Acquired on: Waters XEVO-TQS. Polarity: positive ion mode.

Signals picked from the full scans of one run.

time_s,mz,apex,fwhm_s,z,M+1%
206,140.695,2.9e7,16,-,-
206,375.082,2.9e7,13,-,-
206,532.279,2.8e7,13,-,-
206,157.465,2.8e7,22,-,-
206,97.620,2.8e7,19,-,-
206,532.919,2.8e7,13,-,-
206,141.079,2.7e7,22,-,-
206,140.631,2.7e7,16,-,-
206,158.233,2.7e7,22,-,-
206,338.279,2.7e7,13,-,-
206,139.351,2.6e7,16,-,-
206,140.567,2.5e7,16,-,-
206,99.028,2.5e7,16,-,-
206,97.556,2.4e7,16,-,-
206,199.388,2.4e7,16,-,-
206,98.964,2.4e7,16,-,-
206,339.175,2.3e7,13,-,-
206,298.788,2.3e7,9,-,-
206,99.092,2.3e7,16,-,-
206,281.635,2.3e7,28,-,-
206,281.955,2.3e7,28,-,-
206,180.378,2.3e7,22,-,-
206,298.852,2.3e7,9,-,-
206,98.196,2.3e7,19,-,-
206,257.697,2.3e7,9,-,-
206,281.699,2.3e7,32,-,-
206,255.968,2.3e7,16,-,-
206,98.836,2.2e7,16,-,-
206,532.151,2.2e7,13,-,-
206,257.633,2.2e7,9,-,-
206,98.772,2.1e7,16,-,-
206,282.083,2.1e7,28,-,-
206,316.773,2.1e7,16,-,-
206,140.503,2.1e7,16,-,-
206,255.584,2.1e7,16,-,-
206,255.904,2.1e7,16,-,-
206,98.900,2.1e7,16,-,-
206,138.839,2.0e7,16,-,-
206,138.967,2.0e7,16,-,-
206,375.146,2.0e7,13,-,-
206,138.711,2.0e7,16,-,-
206,138.903,2.0e7,16,-,-
206,141.207,2.0e7,19,-,-
206,256.224,2.0e7,13,-,-
206,255.776,1.9e7,16,-,-
206,98.644,1.9e7,16,-,-
206,298.916,1.9e7,13,-,-
206,139.095,1.9e7,16,-,-
206,98.708,1.9e7,16,-,-
206,138.647,1.9e7,16,-,-
206,415.661,1.9e7,9,-,-
206,139.031,1.8e7,16,-,-
206,138.583,1.8e7,16,-,-
206,98.260,1.8e7,16,-,-
206,255.520,1.8e7,16,-,-
206,138.775,1.8e7,16,-,-
206,99.156,1.8e7,16,-,-
206,143.832,1.8e7,19,-,-
206,143.960,1.7e7,19,-,-
206,97.492,1.7e7,13,-,-
206,282.147,1.7e7,35,-,-
206,143.896,1.6e7,35,-,-
206,358.761,1.6e7,22,-,-
206,214.749,1.6e7,16,-,-
206,358.505,1.6e7,22,-,-
206,358.825,1.6e7,22,-,-
206,358.889,1.6e7,22,-,-
206,256.096,1.5e7,19,-,-
206,456.689,1.5e7,13,-,-
206,158.297,1.5e7,19,-,-
206,143.703,1.5e7,41,-,-
206,143.768,1.5e7,25,-,-
206,358.441,1.5e7,22,-,-
206,144.088,1.5e7,35,-,-
206,143.576,1.5e7,19,-,-
206,139.159,1.5e7,19,-,-
206,214.941,1.5e7,16,-,-
206,456.369,1.4e7,9,-,-
206,143.639,1.4e7,38,-,-
206,214.813,1.4e7,16,-,-
206,456.881,1.4e7,13,-,-
206,358.633,1.4e7,51,-,-
206,358.569,1.3e7,35,-,-
206,98.580,1.3e7,16,-,-
206,338.215,1.3e7,16,-,-
206,456.817,1.3e7,13,-,-
206,144.024,1.3e7,35,-,-
206,372.394,1.3e7,13,-,-
206,358.953,1.3e7,25,-,-
206,532.087,1.3e7,13,-,-
209,374.378,5.2e7,13,-,-
209,255.712,2.2e7,16,-,-
209,255.648,1.9e7,16,-,-
209,256.032,1.7e7,16,-,-
209,358.697,1.5e7,32,-,-
209,255.392,1.4e7,16,-,-
209,215.005,1.4e7,16,-,-
209,255.456,1.4e7,16,-,-
225,218.846,1.8e7,24,-,-
225,218.654,1.8e7,24,-,-
225,218.525,1.3e7,24,-,-
225,117.845,1.3e7,82,-,-
228,218.717,1.9e7,24,-,-
228,218.974,1.9e7,24,-,-
228,218.782,1.9e7,24,-,-
228,218.910,1.7e7,24,-,-
228,218.590,1.7e7,24,-,-
228,219.038,1.7e7,24,-,-
228,219.102,1.6e7,24,-,-
228,117.973,1.4e7,82,-,-
912,331.879,1.3e8,16,-,-
912,332.263,1.3e8,19,-,-
912,332.199,1.3e8,19,-,-
912,332.135,1.3e8,19,-,-
912,332.071,1.3e8,19,-,-
912,332.327,1.3e8,19,-,-
912,331.943,1.3e8,19,-,-
912,332.007,1.3e8,19,-,-
912,332.391,1.3e8,16,-,-
912,331.815,1.3e8,16,-,-
912,331.751,1.2e8,16,-,-
912,332.455,1.2e8,16,-,-
912,303.972,1.1e8,13,-,-
912,304.100,1.1e8,13,-,-
912,304.036,1.1e8,13,-,-
912,304.228,1.0e8,13,-,-
912,331.687,1.0e8,16,-,-
912,304.164,9.8e7,16,-,-
912,303.908,9.8e7,13,-,-
912,304.292,9.6e7,13,-,-
912,303.844,9.2e7,13,-,-
912,304.356,9.2e7,13,-,-
912,303.780,8.4e7,13,-,-
912,332.519,8.1e7,16,-,-
912,303.716,7.0e7,13,-,-
912,304.420,7.0e7,13,-,-
912,331.623,6.1e7,16,-,-
912,333.159,5.0e7,16,-,-
912,332.583,5.0e7,13,-,-
912,333.223,4.9e7,13,-,-
912,303.652,4.8e7,13,-,-
912,333.287,4.8e7,16,-,-
912,333.031,4.7e7,16,-,-
912,333.095,4.7e7,16,-,-
912,332.967,4.7e7,13,-,-
912,304.484,4.6e7,13,-,-
912,332.711,4.2e7,19,-,-
912,332.903,4.2e7,16,-,-
912,333.351,4.1e7,16,-,-
912,332.839,4.1e7,16,-,-
912,332.647,3.8e7,13,-,-
912,332.775,3.8e7,13,-,-
912,333.415,3.3e7,13,-,-
912,305.316,2.8e7,13,-,-
912,305.252,2.7e7,16,-,-
912,305.124,2.7e7,13,-,-
912,333.479,2.7e7,13,-,-
912,304.996,2.3e7,13,-,-
912,304.676,2.2e7,13,-,-
912,304.740,2.2e7,19,-,-
912,304.868,2.2e7,13,-,-
912,304.804,2.2e7,13,-,-
912,305.380,2.0e7,13,-,-
912,331.559,1.9e7,13,-,-
912,333.543,1.6e7,13,-,-
916,359.977,3.4e7,19,-,-
916,360.041,3.4e7,19,-,-
916,360.105,3.3e7,16,-,-
916,359.913,3.3e7,19,-,-
916,360.169,3.3e7,19,-,-
916,360.233,3.2e7,19,-,-
916,360.297,3.2e7,19,-,-
916,359.849,3.0e7,16,-,-
916,359.785,2.9e7,16,-,-
916,360.361,2.8e7,19,-,-
916,360.425,2.6e7,19,-,-
916,359.721,2.4e7,16,-,-
916,360.489,1.9e7,19,-,-
916,359.657,1.7e7,22,-,-
916,360.553,1.5e7,19,-,-
922,182.043,3.7e7,16,-,-
922,181.979,3.5e7,13,-,-
922,181.915,3.5e7,13,-,-
922,181.851,3.4e7,19,-,-
922,182.171,3.3e7,13,-,-
922,182.107,3.3e7,13,-,-
922,181.787,2.7e7,16,-,-
922,182.363,2.6e7,13,-,-
922,181.723,2.2e7,19,-,-
1178,135.639,3.2e7,111,-,-
1185,136.215,3.6e7,104,-,-
1185,135.575,2.8e7,108,-,-
1188,135.895,4.5e7,108,-,-
1191,136.023,4.0e7,108,-,-
1191,136.279,2.9e7,98,-,-
1191,135.511,2.0e7,79,-,-
1194,135.703,4.0e7,95,-,-
1204,135.767,4.4e7,111,-,-
1210,135.959,4.4e7,108,-,-
1210,135.831,4.1e7,101,-,-
